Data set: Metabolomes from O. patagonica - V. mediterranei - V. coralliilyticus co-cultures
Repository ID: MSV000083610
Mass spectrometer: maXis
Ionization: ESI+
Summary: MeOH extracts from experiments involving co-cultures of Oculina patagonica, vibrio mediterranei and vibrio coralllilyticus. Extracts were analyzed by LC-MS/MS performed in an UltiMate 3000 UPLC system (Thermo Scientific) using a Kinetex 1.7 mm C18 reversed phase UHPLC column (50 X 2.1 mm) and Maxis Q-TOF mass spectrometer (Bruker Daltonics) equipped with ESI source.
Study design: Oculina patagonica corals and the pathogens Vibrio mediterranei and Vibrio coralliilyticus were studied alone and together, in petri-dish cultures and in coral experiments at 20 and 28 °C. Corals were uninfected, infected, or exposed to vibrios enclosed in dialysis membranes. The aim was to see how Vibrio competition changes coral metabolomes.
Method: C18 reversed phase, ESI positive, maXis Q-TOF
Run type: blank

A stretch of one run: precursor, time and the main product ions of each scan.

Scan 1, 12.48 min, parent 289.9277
129.8753 (187), 143.8566 (264), 156.8693 (289), 156.9031 (157), 172.8618 (999), 174.8989 (266), 190.8768 (344), 192.9102 (427), 196.9286 (153), 197.8867 (193), 200.8743 (408), 201.8694 (281), 202.8778 (310), 208.8837 (918), 210.9258 (217), 220.9121 (211), 226.8929 (434), 228.8767 (153)

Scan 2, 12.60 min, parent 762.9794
464.7275 (219), 475.9977 (156), 517.9980 (148), 534.1394 (142), 540.0089 (200), 551.6801 (165), 582.0395 (176), 602.0333 (264), 603.0353 (148), 673.9505 (179), 675.9744 (172), 677.9627 (999), 695.9178 (176), 695.9741 (636), 696.9700 (160), 721.9546 (833), 722.9415 (225), 739.9547 (430)

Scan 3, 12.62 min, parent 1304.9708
131.9831 (77), 260.8891 (92), 290.9174 (84), 332.9620 (84), 485.1723 (90), 683.9402 (316), 685.9468 (190), 701.9620 (999), 702.9400 (145), 703.9554 (730), 705.9966 (88), 711.8663 (76), 711.9537 (320), 712.1641 (81), 713.9531 (175), 714.0172 (85), 851.9150 (77), 1137.7968 (74)

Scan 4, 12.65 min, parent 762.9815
163.9879 (111), 282.2195 (125), 352.9727 (109), 540.0139 (413), 565.0427 (120), 602.0170 (301), 602.0488 (313), 641.3504 (118), 655.9847 (114), 675.9971 (113), 677.9711 (999), 678.0364 (118), 679.3032 (122), 695.9747 (781), 697.9781 (159), 721.9510 (615), 739.9523 (209), 739.9745 (249)

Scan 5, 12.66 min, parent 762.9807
290.9879 (127), 330.9803 (129), 478.0149 (145), 503.0310 (164), 539.9959 (205), 545.0261 (149), 547.9119 (145), 548.2724 (138), 573.2029 (133), 602.0264 (430), 602.0697 (146), 617.9324 (195), 622.0398 (162), 673.9654 (127), 677.9599 (999), 695.9641 (229), 721.9526 (742), 739.9659 (601)

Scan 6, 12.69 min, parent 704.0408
172.9061 (88), 286.8746 (96), 293.9519 (69), 316.9583 (81), 354.9715 (131), 357.1983 (91), 456.1696 (75), 470.6529 (109), 470.7246 (105), 540.9969 (93), 596.8748 (71), 602.0123 (97), 602.0512 (113), 603.7896 (71), 621.9730 (137), 622.0317 (185), 644.0114 (999), 646.0032 (107)

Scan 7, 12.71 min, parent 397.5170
102.9429 (278), 115.9592 (739), 116.9671 (285), 124.9929 (263), 133.9722 (999), 151.9752 (245), 258.8578 (250), 277.9654 (476), 298.9716 (506), 306.0017 (255), 308.9848 (295), 318.9825 (378), 328.0305 (275), 328.9844 (516), 339.9832 (273), 347.0212 (270), 358.0085 (253), 395.9787 (356)

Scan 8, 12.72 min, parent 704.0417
224.9459 (110), 305.8845 (89), 393.9608 (126), 422.9136 (111), 488.8086 (174), 497.3059 (154), 498.9597 (143), 540.0330 (141), 555.2119 (106), 568.0580 (97), 581.9756 (126), 602.0084 (145), 602.3687 (90), 622.0109 (128), 622.0579 (120), 644.0104 (999), 645.0065 (198), 646.0206 (109)

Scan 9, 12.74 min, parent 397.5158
113.9652 (243), 115.9619 (999), 133.9672 (705), 254.8372 (121), 264.8968 (118), 285.9753 (195), 300.8526 (123), 304.3065 (160), 316.9838 (229), 318.9846 (203), 328.9836 (324), 336.9933 (141), 353.9534 (217), 356.9886 (155), 362.8075 (122), 369.9973 (130), 374.9532 (138), 395.9687 (129)

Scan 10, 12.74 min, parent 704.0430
248.8975 (173), 320.8265 (114), 332.8370 (118), 409.7251 (173), 443.8297 (121), 453.3119 (157), 484.6522 (132), 484.7298 (126), 487.8279 (110), 488.8326 (100), 522.7967 (106), 543.4150 (118), 559.7211 (103), 602.0253 (192), 644.0115 (999), 645.0100 (236), 674.5311 (120), 690.6146 (103)

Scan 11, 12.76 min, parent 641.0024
150.9355 (432), 241.2711 (391), 311.1850 (341), 336.8051 (377), 355.8014 (311), 355.8993 (367), 368.7638 (306), 396.1300 (326), 410.9636 (316), 472.3077 (497), 540.0117 (336), 540.0548 (321), 552.7225 (336), 577.6726 (397), 602.0347 (999), 622.0154 (944), 622.0546 (472), 623.5370 (517)

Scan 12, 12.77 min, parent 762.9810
288.9360 (126), 410.8490 (203), 444.8961 (184), 454.0029 (163), 500.3068 (154), 540.0158 (248), 559.7311 (171), 582.8521 (141), 597.9827 (127), 634.1156 (139), 664.7764 (161), 677.9664 (999), 678.9914 (231), 695.9634 (473), 705.9871 (176), 721.9530 (208), 737.9216 (126), 739.9393 (173)

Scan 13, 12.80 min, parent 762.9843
123.9961 (175), 140.0703 (154), 326.9804 (145), 372.0311 (191), 386.8623 (123), 392.7080 (137), 539.9994 (196), 602.0099 (262), 619.4435 (145), 622.0178 (149), 658.7324 (123), 677.9639 (713), 678.1388 (123), 695.9608 (275), 695.9920 (370), 721.9572 (999), 722.9497 (128), 739.9622 (290)

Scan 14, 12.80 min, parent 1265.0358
369.2771 (82), 566.7563 (72), 622.0428 (299), 638.7733 (118), 642.4686 (53), 643.9061 (69), 644.0120 (999), 645.0099 (223), 646.0848 (75), 697.1481 (109), 706.0051 (76), 825.4968 (69), 833.6827 (66), 844.7107 (96), 1030.4188 (76), 1114.3229 (60), 1126.4716 (82), 1142.8135 (49)

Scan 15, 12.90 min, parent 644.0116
157.9816 (138), 203.9529 (169), 243.9140 (191), 325.8554 (129), 398.9683 (146), 416.9581 (146), 425.9091 (126), 439.9969 (119), 469.8065 (135), 538.7101 (119), 540.0028 (109), 542.0307 (111), 558.0272 (191), 561.9964 (143), 566.6760 (174), 602.0280 (276), 620.9813 (106), 644.0101 (999)

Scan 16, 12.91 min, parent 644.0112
244.9018 (95), 311.9547 (68), 320.9403 (75), 326.8625 (68), 335.0696 (74), 341.2314 (85), 391.1214 (64), 435.9836 (44), 475.6786 (64), 481.0399 (70), 512.1004 (90), 540.0059 (65), 547.0453 (74), 548.7349 (58), 562.0022 (63), 601.9135 (80), 602.0428 (69), 644.0113 (999)

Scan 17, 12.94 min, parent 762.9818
140.0577 (186), 210.9024 (178), 396.0319 (206), 467.9580 (223), 551.9393 (165), 586.9308 (178), 602.0192 (475), 605.9175 (169), 622.0247 (182), 643.9881 (169), 677.9577 (999), 695.9237 (246), 695.9774 (287), 696.9755 (277), 721.4448 (163), 721.9510 (500), 722.9386 (161), 739.9449 (415)

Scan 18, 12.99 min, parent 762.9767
131.9605 (219), 440.0072 (163), 519.9894 (151), 540.0110 (204), 582.2714 (224), 602.0170 (413), 618.7185 (136), 622.0229 (173), 649.9635 (130), 650.9781 (149), 675.9600 (310), 676.9770 (160), 677.9733 (999), 695.9668 (411), 706.0019 (208), 721.9557 (622), 722.9478 (160), 739.9620 (637)

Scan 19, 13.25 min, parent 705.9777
175.0274 (191), 404.8315 (105), 422.9606 (132), 435.9818 (118), 473.6830 (112), 510.5833 (93), 546.1993 (82), 552.7776 (80), 577.7227 (128), 602.0340 (185), 617.8893 (92), 622.0327 (132), 623.0296 (109), 644.0187 (999), 645.0294 (143), 645.0765 (101), 646.0224 (200), 685.9904 (282)

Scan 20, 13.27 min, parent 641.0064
230.9025 (371), 273.9168 (232), 310.9632 (440), 318.9874 (285), 329.9683 (367), 331.2056 (212), 354.2097 (347), 424.7776 (281), 433.7492 (257), 484.7032 (208), 512.4976 (159), 545.6238 (204), 581.9596 (359), 582.8942 (216), 601.8500 (196), 601.9926 (677), 602.0298 (999), 603.0492 (200)

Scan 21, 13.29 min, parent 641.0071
225.7706 (199), 388.8759 (408), 414.8589 (303), 437.7839 (188), 473.7013 (559), 476.0021 (162), 477.9956 (267), 482.6906 (429), 521.0139 (282), 581.9879 (419), 593.1321 (261), 602.0079 (999)

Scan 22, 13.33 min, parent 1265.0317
173.0125 (97), 337.1127 (108), 596.6505 (70), 600.6473 (48), 622.0538 (55), 627.8547 (81), 635.1134 (58), 643.5698 (54), 644.0065 (999), 645.0043 (193), 662.6031 (57), 778.0664 (80), 804.7231 (55), 845.6771 (46), 885.8148 (65), 889.6900 (49), 903.5958 (44), 920.7470 (52)

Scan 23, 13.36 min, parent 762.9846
337.8815 (131), 420.9764 (139), 436.7728 (140), 477.9909 (126), 479.0007 (116), 489.0689 (158), 524.8996 (112), 540.0129 (135), 602.0157 (172), 622.0302 (215), 675.9667 (110), 677.9710 (304), 678.9492 (433), 695.9692 (443), 697.9922 (123), 721.9561 (999), 739.9136 (150), 739.9688 (191)

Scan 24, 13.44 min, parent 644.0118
186.9694 (102), 288.9939 (100), 353.9631 (113), 398.8165 (95), 436.9817 (129), 475.7405 (121), 476.9628 (103), 502.6746 (82), 504.8753 (82), 517.9831 (87), 599.9699 (68), 601.9296 (105), 602.0235 (250), 623.9928 (100), 641.0139 (110), 641.6165 (95), 644.0068 (999)

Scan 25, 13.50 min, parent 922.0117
234.1217 (197), 242.9681 (101), 266.9214 (78), 301.1387 (101), 532.5947 (150), 575.6469 (139), 593.6063 (128), 601.9883 (92), 618.2310 (117), 678.2587 (51), 730.9367 (108), 737.0781 (108), 751.4411 (132), 883.1544 (70), 891.9737 (101), 922.0132 (999)

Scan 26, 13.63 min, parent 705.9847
153.0605 (145), 359.8812 (138), 412.7376 (88), 428.7209 (106), 432.7390 (103), 528.7433 (123), 539.9988 (95), 564.7360 (125), 571.7530 (119), 574.0145 (97), 602.0239 (391), 622.0217 (160), 640.1374 (101), 644.0183 (999), 645.0033 (119), 677.9631 (198), 695.9384 (98), 705.9819 (633)

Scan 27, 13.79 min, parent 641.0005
340.8174 (127), 398.9624 (188), 416.9626 (243), 437.1822 (157), 444.8621 (196), 455.9382 (163), 475.8148 (116), 536.8900 (135), 541.9932 (130), 548.7114 (193), 555.1097 (182), 580.0608 (116), 581.1444 (121), 581.9992 (177), 602.0170 (999), 603.0314 (240), 619.9705 (201), 622.0567 (152)

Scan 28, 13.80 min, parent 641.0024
278.8993 (141), 332.8146 (163), 365.8914 (135), 408.9982 (196), 455.9747 (146), 471.1945 (128), 497.9422 (191), 509.0910 (130), 530.5666 (103), 552.4243 (141), 596.1430 (146), 602.0403 (999), 603.0091 (138)

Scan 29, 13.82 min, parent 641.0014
249.0447 (257), 290.0056 (269), 298.9795 (193), 314.9410 (177), 324.9804 (201), 440.7071 (160), 444.7819 (273), 455.9990 (108), 487.9756 (313), 507.5598 (201), 514.7335 (229), 536.9470 (277), 537.1415 (365), 540.0031 (201), 581.9926 (217), 582.0511 (197), 602.0199 (999)

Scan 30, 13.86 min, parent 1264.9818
574.7477 (98), 580.8425 (165), 607.7948 (61), 643.9042 (108), 644.0084 (999), 644.6901 (96), 645.0140 (371), 952.8425 (61), 966.1262 (84), 970.8124 (120), 1033.4283 (54), 1085.4752 (105)

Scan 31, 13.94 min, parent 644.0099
324.9859 (70), 350.9363 (108), 415.9760 (60), 455.9777 (83), 456.9954 (71), 477.9908 (36), 518.0036 (96), 520.0301 (108), 536.9661 (54), 562.0067 (86), 602.0221 (282), 603.0343 (86), 606.1005 (52), 619.9033 (73), 619.9685 (51), 640.9922 (88), 644.0051 (999)
